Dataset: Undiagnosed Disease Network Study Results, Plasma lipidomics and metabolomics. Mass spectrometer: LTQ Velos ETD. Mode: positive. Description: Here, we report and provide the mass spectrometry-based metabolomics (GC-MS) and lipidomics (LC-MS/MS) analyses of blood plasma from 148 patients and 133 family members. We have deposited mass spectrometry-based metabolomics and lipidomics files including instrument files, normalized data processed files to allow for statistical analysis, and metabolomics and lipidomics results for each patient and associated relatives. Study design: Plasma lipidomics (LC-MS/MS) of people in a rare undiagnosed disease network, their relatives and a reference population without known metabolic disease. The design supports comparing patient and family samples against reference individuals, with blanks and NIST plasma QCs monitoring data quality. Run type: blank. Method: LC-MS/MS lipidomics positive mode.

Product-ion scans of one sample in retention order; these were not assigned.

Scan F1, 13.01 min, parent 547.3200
137.0688/4
181.1327/5
245.2141/4
265.1786/5
269.1881/4
285.2204/5
291.2963/4
305.2896/5
331.3364/6
341.2035/5
343.3148/5
373.1334/5
377.2232/4
379.3407/4
387.2646/4
417.2395/33
431.3093/5
433.4718/7
443.2832/6
447.3256/6
457.4289/6
459.4735/11
460.9055/5
471.4202/7
473.3549/7
487.1589/27
489.3487/15
501.4868/9
503.5882/12
511.3938/16
512.4343/10
515.5776/5
528.6655/21
529.5021/100
530.3814/51
539.0084/9

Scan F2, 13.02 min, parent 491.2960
111.0722/10
112.9616/13
115.1005/10
131.0806/6
137.1189/5
139.1587/7
141.1287/8
155.1108/6
157.1625/14
169.0568/5
248.2687/5
319.2417/5
320.3394/5
348.3188/5
361.4344/7
362.2357/33
376.2859/6
392.2746/5
403.3365/9
415.1903/9
429.3741/6
432.4030/39
434.3221/11
439.2634/5
441.3316/5
446.4532/12
447.4338/8
448.4809/6
456.4292/12
457.2182/37
473.5456/23
474.4523/100
475.2966/55
477.1868/9
483.3800/13
484.0251/13

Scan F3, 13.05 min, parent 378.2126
99.0417/46
111.0779/36
113.1018/56
115.1452/49
125.1268/12
127.1497/9
131.1339/6
141.1566/23
142.1484/28
155.1929/18
157.0805/45
159.1205/10
171.1230/14
173.1220/7
193.0823/9
203.1216/12
238.2465/8
248.2242/27
264.0725/8
271.2933/6
287.2585/8
289.3134/11
299.1197/12
304.1657/8
311.3081/7
314.2925/9
315.1545/12
318.2380/15
319.2681/9
334.1593/9
336.3461/8
342.3798/12
343.2480/21
350.2478/7
360.2763/100
361.3011/59

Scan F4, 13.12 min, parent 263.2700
132.1321/100
245.1909/25

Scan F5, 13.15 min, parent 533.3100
123.1085/7
195.2244/6
251.2082/7
255.0095/6
269.2394/10
271.1781/6
277.1671/6
327.2761/7
329.3029/6
343.3048/9
345.3156/6
347.2175/8
361.2283/8
363.1421/6
379.3574/5
401.3007/6
403.3334/25
417.2411/6
419.2871/10
433.2554/10
435.2437/8
445.3581/14
457.3618/13
459.2867/5
471.3957/10
473.4174/45
475.2759/27
489.1509/10
497.5307/20
498.3891/20
514.6795/13
515.4401/100
516.3619/51
522.1077/12
524.8093/81
525.4685/11

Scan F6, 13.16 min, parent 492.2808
111.0567/14
113.1086/12
115.0774/6
123.1021/13
125.0429/7
127.0609/4
131.1410/4
137.1250/4
141.1224/8
153.0870/5
157.0956/14
165.0427/5
169.1523/6
181.1940/4
213.2697/4
215.2327/4
248.2336/5
304.1139/5
345.2749/4
362.1103/30
403.4749/5
404.2983/7
407.2982/5
415.1822/11
430.4265/5
432.3029/24
433.3564/5
434.3521/10
439.1880/7
445.4578/5
446.4466/8
457.1713/27
473.5044/21
474.4954/100
475.3163/41
483.9634/12

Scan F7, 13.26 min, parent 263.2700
132.1274/100
245.1925/20

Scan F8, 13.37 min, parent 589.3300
211.1057/9
253.1940/8
255.2034/7
267.1960/8
269.2524/12
271.2490/7
273.2776/7
311.2106/12
327.3128/7
345.3166/9
369.2974/8
373.2677/7
383.2161/7
385.2470/11
399.2297/13
401.3007/10
403.4016/8
457.2115/10
459.3513/43
473.3780/9
475.3944/9
485.3219/10
495.2577/11
501.4725/22
513.4223/15
515.3488/21
529.2679/37
531.3640/26
543.4676/11
545.4594/11
553.5369/17
554.3891/15
557.5305/12
570.8792/21
571.6227/100
572.4135/36

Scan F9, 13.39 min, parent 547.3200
229.1356/4
245.2146/4
269.2422/3
271.1159/3
302.2291/3
303.1994/5
305.1769/4
325.2925/5
343.1991/4
345.2874/4
347.2368/5
355.2731/3
357.2097/5
373.2078/6
389.3054/4
393.2032/5
403.2638/4
417.2714/21
431.2259/4
433.1418/6
443.2646/5
447.3281/5
459.3825/13
465.0089/4
470.3731/4
471.3805/7
473.2975/7
487.3932/16
489.4064/16
501.5389/10
503.3820/6
511.4088/6
512.3869/10
529.2602/100
530.3203/55
538.5752/7

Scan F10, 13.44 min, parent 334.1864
97.0666/29
99.1363/13
101.0957/29
111.0357/9
114.9789/20
123.0857/15
131.0919/13
141.1433/6
143.1219/5
149.0857/17
152.0310/3
153.1349/4
155.0879/4
157.0957/13
163.1706/4
167.1401/11
169.1590/15
171.1790/17
173.0902/11
181.1146/4
183.2026/4
185.2155/3
187.2009/9
189.1631/4
203.0938/4
204.1943/6
215.1751/8
270.2137/5
273.2084/4
274.2071/11
275.1032/5
276.1705/4
293.2396/5
299.2265/23
316.2339/43
317.1454/100

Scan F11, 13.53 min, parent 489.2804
137.0358/5
211.0011/5
255.0610/8
269.1833/6
283.0889/4
303.2512/4
317.0887/26
328.1771/7
329.2761/10
335.1673/8
349.2452/6
357.3147/6
359.3245/16
371.2600/7
377.1986/38
389.2108/6
401.2243/16
413.3167/6
415.2729/9
427.2708/6
429.3969/27
430.2835/6
431.2575/20
433.4082/7
443.3981/5
445.3222/10
447.2920/6
453.3453/20
454.3614/8
457.4848/7
459.2399/7
461.3740/5
470.3820/11
471.3687/100
472.3285/67
480.8427/84

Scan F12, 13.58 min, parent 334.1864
97.0700/38
99.1026/16
101.0674/37
109.1128/13
111.1150/8
115.1065/35
125.0533/13
131.0879/8
137.0996/7
141.1682/15
149.1379/21
151.0249/6
157.1065/28
167.1685/15
169.1457/38
171.1883/43
175.1786/9
181.1356/7
185.1674/6
186.9583/11
188.9488/7
192.9556/6
203.1738/8
207.2563/6
215.1465/27
249.2013/9
259.1266/5
267.2816/10
271.1729/12
274.1740/13
276.2635/8
298.3270/8
299.2080/16
306.0619/9
316.3259/71
317.2377/100

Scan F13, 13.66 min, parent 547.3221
123.0881/5
245.1530/10
303.2329/8
309.0862/6
333.2614/4
335.2239/4
341.2780/4
343.2202/5
345.2386/8
359.2382/7
362.8001/4
373.0593/4
375.2373/5
416.4039/5
417.2034/20
419.2884/5
433.2824/8
443.3286/8
445.3304/6
447.3109/6
459.2896/15
471.2698/5
473.3463/6
485.4185/7
486.7222/4
487.4268/20
489.2352/16
501.3699/8
503.2649/10
511.2881/12
512.2661/13
515.1824/4
528.5050/16
529.4017/100
530.3183/60
538.6139/7

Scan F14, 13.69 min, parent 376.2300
97.0706/14
99.0214/35
101.0672/4
111.1161/7
113.0653/13
115.1369/7
123.1467/8
125.0354/5
127.0892/3
141.0381/7
141.9958/3
157.0500/55
167.1284/3
169.1443/10
171.1731/5
181.0679/3
245.8760/3
289.2162/5
299.1848/5
301.2134/4
313.1828/5
316.0365/15
317.0627/4
319.2668/5
325.1332/3
330.8372/4
341.1443/34
358.1200/36
359.1605/100

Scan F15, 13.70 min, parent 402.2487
123.1230/6
151.1323/4
183.1015/4
191.0760/4
197.2050/5
199.0642/4
233.1599/4
249.0826/5
255.1861/5
267.2018/4
271.0996/6
273.2630/11
275.1646/4
283.2493/100
284.2476/38
295.2366/4
305.0432/4
313.2401/6
315.1573/4
317.3339/4
321.1294/5
328.0200/4
329.1235/89
341.3080/4
343.2194/19
345.2923/10
347.1510/7
357.3912/9
359.2036/6
361.2285/12
366.3785/5
368.3006/8
375.3395/5
384.1535/15
385.2131/85
386.1960/47

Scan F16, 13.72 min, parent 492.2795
111.1247/8
113.0227/9
121.1094/6
123.1195/17
125.0203/9
131.1248/5
139.1508/5
141.1385/5
153.1367/7
155.1493/8
157.1862/9
169.1401/7
248.2455/12
270.3029/39
291.8727/6
333.2456/5
362.3333/32
391.7957/5
405.4480/6
415.3918/7
417.2532/5
425.3988/7
429.4096/6
432.3359/21
433.3810/7
434.2711/7
446.4633/6
447.4099/12
448.3954/5
456.4349/12
457.2605/25
464.4053/6
473.4470/21
474.4550/100
475.3567/70
483.4100/22

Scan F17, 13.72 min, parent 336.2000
97.0647/49
117.0086/29
123.0813/38
161.9452/30
204.9880/28
276.1259/37
318.1707/37
318.2084/100
326.8156/27

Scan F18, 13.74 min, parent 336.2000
97.0950/10
99.1219/5
113.1274/7
115.0705/10
123.0974/7
131.1135/3
157.1357/4
164.1893/7
169.0993/3
171.1548/6
177.1185/4
180.0965/3
191.1078/4
192.1278/5
193.2173/3
206.1435/5
218.2771/5
222.1431/8
237.2481/3
246.2677/4
248.1777/7
249.2578/3
262.1902/4
272.1058/3
274.1179/3
276.1751/17
277.2536/12
278.2138/8
285.1280/5
290.1366/5
294.2824/5
300.2558/5
301.1653/8
308.1432/5
318.1808/100
319.2306/30

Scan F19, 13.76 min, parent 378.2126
83.0784/11
85.0592/14
97.0774/41
99.0973/67
111.1531/59
113.1201/31
123.1541/26
125.1686/9
131.0616/7
137.0972/7
139.0806/7
141.1062/32
151.1537/11
155.1679/9
157.0731/71
158.9001/9
171.0967/9
191.1689/12
192.0785/7
195.1540/8
205.2428/6
231.1967/11
238.0820/9
248.1863/44
290.0941/12
301.1468/7
311.2940/8
318.1306/22
320.3019/13
331.0474/10
336.2754/7
342.2150/12
343.2202/27
360.2732/100
361.1840/97
361.8220/7

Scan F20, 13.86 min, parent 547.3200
263.2088/4
275.1303/4
285.1805/5
295.2374/4
305.2421/4
329.2350/6
341.3169/7
347.3585/5
357.2326/5
359.2726/7
361.2536/5
362.3046/6
377.3210/6
387.2516/4
389.3972/4
415.1610/8
417.2053/28
433.2093/6
447.2117/7
453.1194/4
459.3116/16
471.4155/5
472.4136/4
473.3385/7
485.3224/7
487.2779/28
489.3111/16
501.4018/8
503.3245/11
511.5281/15
512.3533/10
513.3072/4
528.5284/17
529.4259/100
530.3129/59
538.7270/9

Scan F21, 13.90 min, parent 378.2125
87.1056/7
95.1268/16
99.1136/40
101.1384/29
109.1455/12
113.0523/29
115.1566/35
123.1146/21
126.9202/7
139.1807/9
141.1619/30
142.1815/13
151.1059/10
155.1326/12
157.0803/21
191.2048/7
195.2094/11
229.2587/8
231.1539/10
248.1922/37
251.1770/10
252.2530/6
290.2359/14
301.8531/11
315.0088/11
318.1892/18
320.2733/11
327.0724/9
332.3734/8
336.2063/11
342.1626/18
343.2941/23
350.2804/6
360.2817/82
361.2148/100
361.9899/7

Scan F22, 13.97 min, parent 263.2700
132.1279/100
245.1502/21

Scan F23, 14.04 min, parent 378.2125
95.1222/7
111.1201/29
113.0803/28
123.1574/25
131.1264/7
137.0478/12
141.0667/27
142.1588/12
143.0696/6
153.0896/10
157.1323/19
159.1552/8
171.2177/6
191.0627/8
195.1583/16
229.1322/5
231.2102/8
233.1069/6
248.2004/45
273.2060/8
276.2624/6
277.2510/8
287.1259/10
295.1772/8
311.2650/5
318.2562/15
319.3336/7
325.6515/6
331.2646/9
332.2260/6
334.3144/7
336.3421/10
343.2716/21
360.2847/100
361.2755/90
363.1790/10

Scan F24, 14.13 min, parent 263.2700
132.1301/100
245.2012/22

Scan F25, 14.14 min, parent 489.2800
123.0918/7
209.1028/5
253.2330/5
255.1213/5
261.2184/5
283.1500/8
303.1790/6
317.1411/26
319.0938/5
327.2733/22
328.3137/40
343.3134/5
357.2634/5
359.1241/9
363.3002/5
375.4295/11
377.1475/22
385.3752/4
389.2817/9
401.1766/21
404.7151/6
407.0661/4
415.3683/10
429.2515/17
430.2004/6
431.3350/17
433.3511/5
438.3359/4
443.4792/5
445.3806/10
453.2944/11
454.2084/13
461.2404/5
471.2834/100
472.2958/55
480.9151/90

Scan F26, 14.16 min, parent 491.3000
123.1240/7
259.2892/3
279.1715/6
291.0959/4
307.1552/3
319.1970/7
321.2537/5
347.3774/3
351.3264/3
361.2651/14
371.1441/5
372.8656/4
377.3432/6
386.6705/3
387.3877/4
391.2804/7
403.2939/19
409.0298/4
415.3407/4
417.3134/9
419.2415/3
429.4275/4
431.2054/19
433.2889/13
435.3575/7
440.1792/5
445.3891/12
447.3858/4
449.1455/4
455.3720/15
456.2610/6
472.5625/13
473.3576/100
474.3447/34
482.7375/14
485.0399/4

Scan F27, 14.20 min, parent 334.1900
99.0875/32
101.1132/58
109.1226/13
111.0798/12
113.0456/24
115.1460/27
123.1664/15
125.1567/8
127.1490/5
129.1114/6
131.0638/5
141.1228/7
149.0312/23
151.0800/9
153.1736/9
155.0789/7
157.0874/14
164.1971/6
167.1556/10
169.1099/37
171.2114/27
187.1202/14
189.1478/5
203.0610/5
204.0191/21
215.1558/17
225.2435/8
257.2852/5
274.0353/32
275.0502/9
289.2271/6
292.7345/8
299.1965/15
306.3217/5
316.3124/71
317.2325/100

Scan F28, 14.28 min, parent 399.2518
199.0794/15
299.1609/100
381.2356/9

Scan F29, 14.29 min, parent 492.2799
111.1137/9
112.9935/19
123.0799/21
125.0457/6
139.1817/7
141.1880/9
157.0466/14
169.1239/7
179.1700/6
181.0856/9
193.1728/7
213.1883/6
270.2256/11
280.2365/6
319.1781/6
362.2884/35
371.1619/6
378.0572/7
403.3782/5
404.2336/16
417.2182/9
418.3277/6
429.2798/7
431.0936/9
432.3322/35
433.3428/8
439.3067/8
446.3151/6
447.3365/11
448.2298/13
455.2756/7
456.2369/7
457.2325/30
474.4827/100
475.3583/88
483.3239/15

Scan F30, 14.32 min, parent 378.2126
85.0852/12
95.0710/16
99.1389/72
101.1286/26
111.1473/39
113.1371/33
115.0637/51
121.1332/7
123.1323/24
125.1516/15
131.0672/13
137.1543/22
139.0479/12
142.1880/22
155.1781/18
157.1781/55
159.1315/7
171.2150/9
192.1588/7
197.1750/10
199.0108/9
209.2313/6
222.1354/6
231.1699/10
243.2809/9
248.1241/40
289.3569/8
290.2657/15
301.1469/8
311.2539/12
317.7797/18
336.1302/8
342.2997/18
343.3236/19
360.2859/82
361.2289/100

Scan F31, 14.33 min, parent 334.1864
97.0892/34
99.1357/27
101.0902/33
111.0671/16
115.1371/24
123.1250/17
131.0996/4
139.0989/6
141.1141/11
157.0895/16
165.2010/4
167.1221/9
169.1962/25
171.1847/26
173.1154/5
178.1821/4
189.1147/5
196.0453/4
203.7817/13
206.1462/10
207.9389/4
215.1806/12
227.1179/5
240.3046/8
249.2525/7
257.1474/4
259.2239/5
267.2267/5
277.2356/4
281.1000/6
290.3528/16
292.2703/9
299.1895/14
306.3262/8
316.2645/66
317.2503/100

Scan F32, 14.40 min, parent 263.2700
132.1013/100
245.1537/19

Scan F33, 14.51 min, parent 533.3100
123.1142/6
255.1925/11
267.2865/5
269.2935/5
275.1586/5
329.2119/10
343.3891/13
347.3524/6
359.3094/7
375.2167/8
401.2610/7
403.3231/20
416.0771/5
417.2178/8
419.1945/13
433.2622/7
445.3784/14
457.3264/14
459.1794/12
469.3558/7
471.5652/7
473.2342/48
474.0296/12
475.2359/31
487.5858/9
489.2816/19
497.3313/14
498.2556/8
501.4192/6
514.6741/15
515.4510/100
516.3382/49
521.9680/7
524.7837/72
525.4550/16
527.6127/7

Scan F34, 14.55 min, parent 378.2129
95.0721/8
99.0721/58
101.0269/39
109.1420/9
111.1442/37
113.1161/32
115.1431/43
124.1568/9
125.1182/21
127.1619/8
141.0607/44
142.1350/18
150.9879/9
155.1027/9
157.0858/32
159.1711/14
171.1481/8
177.1674/8
221.2159/8
231.2285/11
233.1828/8
247.1580/9
248.2204/38
271.2513/6
272.2378/6
289.3061/8
290.2304/7
306.1317/9
318.1736/27
320.3167/12
334.2329/9
337.1892/6
342.2867/7
343.2205/30
360.3765/100
361.3072/63

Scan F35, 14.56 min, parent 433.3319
85.1039/46
99.1029/20
127.0988/74
141.1180/73
149.0103/10
275.0865/100
287.2133/3
289.0909/99
293.1541/27
307.1704/27
319.0648/4
321.1032/6
323.0576/7
373.2827/6
375.2644/4
397.3925/6
398.3117/5
414.7113/4
415.3581/37
416.2657/30
424.8003/4
433.3283/72

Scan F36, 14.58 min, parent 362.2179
97.0782/16
99.0201/19
101.0754/14
111.1420/6
113.0261/10
115.0949/12
121.1494/4
123.0947/14
127.0962/4
132.0873/5
137.0635/6
139.1142/5
141.0815/5
152.8264/4
157.1758/13
191.2090/4
215.1055/3
232.1282/7
243.2425/6
261.2684/3
285.1125/5
287.0444/8
295.2514/4
299.2629/3
302.1090/9
303.1119/7
311.2917/4
320.2982/3
327.2168/11
345.1950/100

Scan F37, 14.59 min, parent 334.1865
95.0301/4
97.0944/22
99.0455/14
111.0644/16
113.0975/11
115.0918/11
123.1423/9
125.0442/4
131.1547/6
149.1929/9
157.1237/12
167.0382/7
169.0743/20
171.0533/14
180.2128/6
184.0633/4
187.1706/6
204.1971/7
215.2190/12
239.1686/3
243.1768/4
257.2438/5
259.1937/4
260.2585/3
271.1056/6
274.2535/13
276.3217/6
283.2799/4
289.2357/3
290.2327/5
292.3182/6
298.3394/6
299.2291/14
316.2819/50
317.3409/100
326.3285/4

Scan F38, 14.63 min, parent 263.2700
132.0833/100
245.1477/22

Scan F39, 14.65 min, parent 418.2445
94.0672/5
95.0856/7
97.0661/8
135.9257/6
147.9088/6
149.0235/51
159.8738/6
323.1865/6
360.8399/100
363.1702/12
369.7046/6
401.2970/7

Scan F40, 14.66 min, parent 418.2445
123.0332/5
127.0689/60
137.1297/5
149.0387/29
167.0203/4
195.1658/7
221.2043/4
231.1689/4
233.2158/7
243.2032/4
249.1072/5
251.1516/6
261.2147/8
263.2976/4
273.7790/4
275.0791/77
275.7919/4
279.3248/4
289.1827/5
291.1572/5
293.1170/26
299.2416/3
307.3085/4
337.2497/3
345.1822/7
359.2466/29
361.2570/20
363.2226/21
373.3640/6
375.2774/8
377.3340/8
383.3381/8
384.2308/11
391.4030/8
401.3084/100
402.2630/30
